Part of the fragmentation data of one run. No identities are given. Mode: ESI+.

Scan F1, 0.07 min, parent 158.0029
above 30% of base peak: 125.0026,106.9920,97.0077
5-30%: 78.9972
below 5%: 128.9507,55.9349,146.9613

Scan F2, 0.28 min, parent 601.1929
above 30% of base peak: 601.1953
5-30%: 277.0909,439.1401,347.0966,295.0877
below 5%: 175.0459,114.8934,112.8955,145.1332,185.9607,596.5303,382.2688,277.0466,149.9951

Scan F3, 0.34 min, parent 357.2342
above 30% of base peak: 213.1086
5-30%: 203.1241,185.1136,214.1102,231.1191,227.1242
below 5%: 86.0965

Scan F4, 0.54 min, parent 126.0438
above 30% of base peak: 84.9598
5-30%: 126.0438,104.0306,56.9653,102.9703,113.0359,91.0228,117.0384,110.0237
below 5%: 119.0016,84.0445

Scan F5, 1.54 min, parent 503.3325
above 30% of base peak: 221.1650
5-30%: 86.0965,204.1383,222.1682

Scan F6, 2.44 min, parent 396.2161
above 30% of base peak: 193.0650,396.2193
5-30%: 149.0388,219.0807,123.0231,121.0075,147.0231,205.0908,194.0683,263.1065,307.1324,137.0388,131.0282
below 5%: 86.0964

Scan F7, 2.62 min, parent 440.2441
above 30% of base peak: 193.0650,440.2451
5-30%: 149.0389,123.0232,263.1066,227.1040,121.0075,147.0232,194.0683,137.0389,219.0808,307.1324,87.0441,131.0282

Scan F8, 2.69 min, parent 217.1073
above 30% of base peak: 155.0703,173.0809,111.0440,217.1069
5-30%: 83.0493,101.0597,143.1179,86.0965,129.0546,89.0598,129.1022,171.1127,55.0547,199.0965

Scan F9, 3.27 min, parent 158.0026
above 30% of base peak: 125.0025,106.9919,97.0076
5-30%: 78.9972

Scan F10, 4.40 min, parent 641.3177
above 30% of base peak: 180.1018,303.1695,308.1120
5-30%: 398.2073,124.0755,280.1175,208.0968,262.1070,89.0597,290.1017
below 5%: 393.1655,293.1490,216.1021,181.1053

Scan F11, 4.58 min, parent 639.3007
above 30% of base peak: 301.1540,431.1815,429.1657
5-30%: 209.1285,89.0597,124.0755,329.1488,413.1708,302.1576,166.0863,516.2343,148.0757,328.1417,371.1593

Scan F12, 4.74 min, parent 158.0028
above 30% of base peak: 125.0025,106.9919,97.0076
5-30%: 78.9972
below 5%: 98.0964,102.0913,86.0965

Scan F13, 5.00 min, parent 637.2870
above 30% of base peak: 301.1540
5-30%: 257.1281,637.2854,89.0598,302.1579,273.1591,133.0860,303.1339,207.1129,429.1655,288.1462,431.1817,192.1018
below 5%: 285.1237

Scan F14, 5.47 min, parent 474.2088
above 30% of base peak: 405.1619,387.1513
5-30%: 428.1758,423.1725,445.2258,406.1653,410.1669,369.1401,351.1276
below 5%: 446.2313,427.2159,173.1325

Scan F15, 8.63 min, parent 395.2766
above 30% of base peak: 395.2772
5-30%: 227.2008,90.9767
below 5%: 228.2039,296.1850,240.2214,98.9467,111.0797

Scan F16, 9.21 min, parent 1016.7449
above 30% of base peak: 227.2008
5-30%: 199.1692,255.2317
below 5%: 228.2040,89.0598

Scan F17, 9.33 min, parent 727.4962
above 30% of base peak: 727.4988,501.3038,319.1368
5-30%: 59.0496,653.7701,597.8156,319.1753,86.8826,116.8559,113.1059
below 5%: 52.9453

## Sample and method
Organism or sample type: Homo sapiens
MS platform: Q Exactive
Study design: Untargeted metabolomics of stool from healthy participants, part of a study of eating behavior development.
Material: stool
Method: C18 RP-UHPLC, Q Exactive, positive mode
Extract: ethanol-water (9:1)
Clinical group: healthy
Project: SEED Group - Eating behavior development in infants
